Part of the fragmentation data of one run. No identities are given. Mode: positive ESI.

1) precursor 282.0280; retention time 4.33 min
54.986 5
71.953 5
98.978 100
112.010 26
134.099 5
138.027 20
156.006 12
199.981 5
204.010 5
238.004 5
240.997 15
264.036 5

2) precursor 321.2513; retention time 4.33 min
104.109 100

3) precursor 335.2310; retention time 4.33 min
56.966 14
60.083 14
65.967 5
67.981 18
72.052 5
72.960 5
79.982 5
82.001 5
85.029 75
98.985 5
102.954 5
104.108 95
104.954 5
112.925 5
144.109 5
147.017 14
147.884 5
157.100 5
159.070 14
160.050 14
160.997 9
172.946 5
174.021 5
175.074 5
176.046 18
177.077 14
186.024 14
187.053 5
190.020 9
192.208 5
204.038 70
218.145 100
222.057 9
256.970 9
306.886 9
317.131 14

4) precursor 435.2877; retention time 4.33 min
85.030 9
159.070 6
218.147 100

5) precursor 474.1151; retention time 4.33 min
85.032 7
144.100 7
218.147 100
219.147 7
256.977 78
274.987 10
433.110 31

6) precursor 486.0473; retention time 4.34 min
214.965 15
256.975 36
274.992 7
312.940 7
327.035 7
328.045 100
330.207 6
332.051 6
333.142 6
337.035 7
339.009 6
344.092 6
346.057 15
351.314 6
351.667 6
352.933 6
354.077 6
355.059 7
359.655 6
359.964 6
360.148 6
363.069 6
365.204 15
366.118 6
370.971 6
373.805 6
375.789 6
376.067 6
377.038 6
377.409 6
381.963 7
384.971 22
418.193 7
433.116 7
442.165 7
444.035 15

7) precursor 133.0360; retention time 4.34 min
40.027 13
41.042 19
42.045 25
43.057 19
43.918 5
44.051 85
44.983 32
45.988 5
46.997 13
49.014 5
52.056 5
53.042 6
54.011 13
55.052 5
56.053 6
57.061 19
58.062 19
58.997 19
61.014 100
62.989 5
69.075 6
70.078 52
70.997 19
72.006 40
72.994 5
73.900 5
74.996 6
77.006 13
78.045 5
79.050 5
85.012 19
86.100 25
87.103 56
87.966 5
114.035 6
133.038 13

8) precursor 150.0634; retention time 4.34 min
56.051 66
61.012 100
74.024 5
87.028 9

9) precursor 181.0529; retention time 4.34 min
54.987 6
98.978 100

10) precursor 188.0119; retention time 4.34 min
54.987 5
56.965 9
71.953 7
82.001 5
91.057 4
98.979 100
118.069 14
143.076 5
146.064 4

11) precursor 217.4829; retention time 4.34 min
85.030 100

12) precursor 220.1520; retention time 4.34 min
60.082 6
85.032 100
86.034 39
87.035 66

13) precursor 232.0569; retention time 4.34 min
41.037 5
56.052 14
56.984 5
60.082 5
61.017 14
65.912 5
83.000 18
85.030 100
86.032 18
86.896 5
87.035 18
98.976 14
99.981 9
100.980 9
104.053 9
106.888 5
111.007 18
112.026 23
113.016 5
116.992 5
123.008 5
124.029 5
126.044 23
127.026 9
138.051 5
139.027 18
140.999 5
145.113 5
146.108 9
154.042 14
156.020 9
166.039 5
168.097 5
171.036 5
184.054 9
187.035 9

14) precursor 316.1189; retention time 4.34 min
98.978 100
104.111 9
112.992 4
183.002 31
257.042 4

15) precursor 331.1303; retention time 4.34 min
40.961 9
56.968 9
60.995 9
86.099 9
98.978 89
104.112 9
105.110 9
108.013 9
112.010 37
114.959 9
115.985 9
116.990 9
120.080 9
145.043 9
154.938 9
156.004 100
170.049 81
174.008 18
183.000 18
188.007 9
188.964 9
194.122 9
196.816 9
196.946 9
199.981 9
203.051 9
212.071 9
214.966 18
216.968 9
217.950 9
218.754 9
228.018 9
230.075 46
231.076 18
257.035 18
312.935 18

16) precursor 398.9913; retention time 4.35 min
83.979 10
93.873 10
108.132 10
111.047 10
115.091 10
141.944 10
146.923 10
181.051 20
182.052 20
188.017 10
198.967 10
209.978 20
214.962 40
240.986 10
250.049 10
252.971 10
253.978 40
256.970 100
258.292 10
261.221 10
268.031 10
270.032 10
271.989 10
272.831 10
273.026 10
273.772 10
274.130 10
276.972 10
286.042 20
295.977 10
296.083 10
296.969 10
297.987 20
314.002 30
339.071 20
341.084 20

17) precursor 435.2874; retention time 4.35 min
85.032 11
159.068 5
218.147 100

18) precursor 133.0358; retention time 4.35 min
41.042 26
42.043 14
43.056 26
44.051 100
44.981 66
46.997 11
53.041 14
57.035 11
58.062 11
58.995 40
61.012 74
69.071 7
70.076 43
70.996 22
72.003 60
74.068 7
77.009 7
85.011 11
86.099 21
87.028 54

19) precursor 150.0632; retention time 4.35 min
56.051 70
61.012 100
74.024 6
87.028 5

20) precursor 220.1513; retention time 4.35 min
56.050 16
57.034 5
60.081 9
61.012 16
85.030 100
86.032 47
87.035 67

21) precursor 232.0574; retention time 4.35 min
56.052 24
57.031 6
60.078 12
61.010 54
80.040 6
82.049 6
83.000 45
85.028 100
86.032 24
87.036 30
99.043 6
101.011 18
104.055 57
111.005 41
112.028 24
113.013 18
114.006 6
123.003 6
126.042 24
127.030 18
138.046 12
139.029 38
144.104 12
148.104 6
153.024 6
154.037 18
156.016 24
166.039 18
169.028 6
169.807 6
171.036 6
173.018 12
184.053 24
186.050 12
187.039 24
197.015 6

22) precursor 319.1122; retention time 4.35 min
56.966 16
71.956 5
72.960 7
81.999 24
93.997 5
98.980 12
100.940 5
102.953 17
103.927 12
109.992 10
112.013 10
115.988 5
118.957 7
119.964 5
120.970 5
142.004 19
144.019 7
162.029 7
170.055 12
179.029 7
188.007 100
206.024 17
302.084 10

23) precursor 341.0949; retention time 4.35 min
56.962 5
83.979 5
85.972 5
98.972 5
100.113 5
104.111 5
119.924 5
143.029 5
145.992 5
152.066 5
154.938 16
156.934 5
167.026 35
170.055 11
172.948 11
188.013 21
192.007 11
196.954 21
199.052 16
206.024 11
209.999 5
212.024 5
213.028 5
214.962 100
215.992 5
228.004 5
232.971 5
236.984 5
240.038 5
241.071 5
245.017 5
256.970 11
258.972 27
263.057 5
291.845 5
300.126 5

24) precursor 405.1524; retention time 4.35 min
102.957 16
104.995 16
142.021 8
146.991 8
150.064 8
172.903 8
176.067 8
188.013 100
206.024 8
214.960 16
244.960 8
265.032 8
266.008 7
269.081 7
269.995 7
272.035 31
285.983 8
286.870 7
287.151 7
288.002 7
289.014 7
292.025 7
292.232 7
302.072 8
304.014 8
320.020 16
325.157 8
331.085 16
340.078 8
345.064 8
346.073 31
347.009 8
359.029 8
361.095 8
364.063 8
405.148 8

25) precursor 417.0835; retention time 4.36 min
73.930 5
86.100 5
101.065 5
102.077 5
155.999 5
188.007 5
211.012 5
211.960 5
214.964 5
241.062 5
247.003 5
256.981 5
257.978 5
258.965 5
270.050 5
286.033 14
288.011 5
298.927 5
302.008 5
303.990 28
312.945 5
314.049 5
316.060 5
320.017 5
321.979 5
331.088 5
337.737 5
346.020 5
346.983 5
356.023 5
357.122 5
359.061 10
360.017 10
360.994 5
375.982 10
417.084 100

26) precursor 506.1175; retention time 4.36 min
150.067 2
184.946 2
243.916 2
258.938 2
260.982 2
279.313 2
303.985 2
318.049 2
334.223 1
334.858 1
339.076 1
340.807 1
341.089 3
344.021 1
346.018 1
346.363 2
347.337 1
348.018 2
350.710 1
351.321 1
355.848 1
357.074 1
359.055 2
360.930 2
375.018 3
385.108 1
386.135 2
405.923 2
417.078 7
431.091 2
443.990 2
461.945 2
465.022 2
476.582 2
488.156 9
506.117 100

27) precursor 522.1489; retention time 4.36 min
172.047 10
188.034 10
348.270 9
350.795 9
356.052 9
358.103 10
361.996 9
363.045 9
366.793 9
373.064 10
373.944 9
378.436 9
378.972 9
380.053 9
381.043 9
384.069 10
386.964 9
387.102 9
387.868 9
400.128 10
401.938 9
402.118 10
404.724 9
406.436 9
407.998 9
411.059 9
433.724 10
443.993 10
447.530 10
462.053 10
478.006 10
488.147 10
500.549 10
506.110 57
506.610 20
522.142 100

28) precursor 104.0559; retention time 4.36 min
44.051 33
45.036 35
58.068 76
59.076 8
60.084 100

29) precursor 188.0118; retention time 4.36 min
44.051 11
45.034 11
56.966 72
58.067 56
59.076 7
60.083 100
61.010 11
66.033 7
71.956 7
72.084 11
72.959 7
79.986 18
81.998 39
84.959 7
86.959 34
91.059 7
94.000 15
95.975 7
98.962 18
100.077 15
100.938 11
102.930 7
103.927 30
104.114 11
115.061 11
118.065 44
142.070 7
143.087 7
146.066 15
146.923 15

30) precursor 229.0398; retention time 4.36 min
40.971 4
54.988 4
56.965 75
70.069 4
71.953 8
79.983 6
81.999 100
84.960 4
86.962 21
93.999 22
98.961 12
100.939 6
102.957 8
103.927 50
109.992 8
112.007 8
115.986 4
118.949 13
119.926 4
124.011 4
126.991 4
139.993 4
142.003 36
146.925 10
188.007 8

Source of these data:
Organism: Homo sapiens
Mass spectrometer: ABI Sciex 6600 TripleTOF
Study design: Untargeted metabolomics of MCF-7 breast cancer cells comparing control cells with YEATS4 knockdown cells. The study tests how this histone crotonylation reader affects fatty acid metabolism. Pooled QC samples were also run.
Run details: genotype: wild type; strain: MCF-7; material: breast cancer cells; chromatography: Reversed phase; ACQUITY UPLC BEH Amide (100 x 2.1mm,1.7um)
Data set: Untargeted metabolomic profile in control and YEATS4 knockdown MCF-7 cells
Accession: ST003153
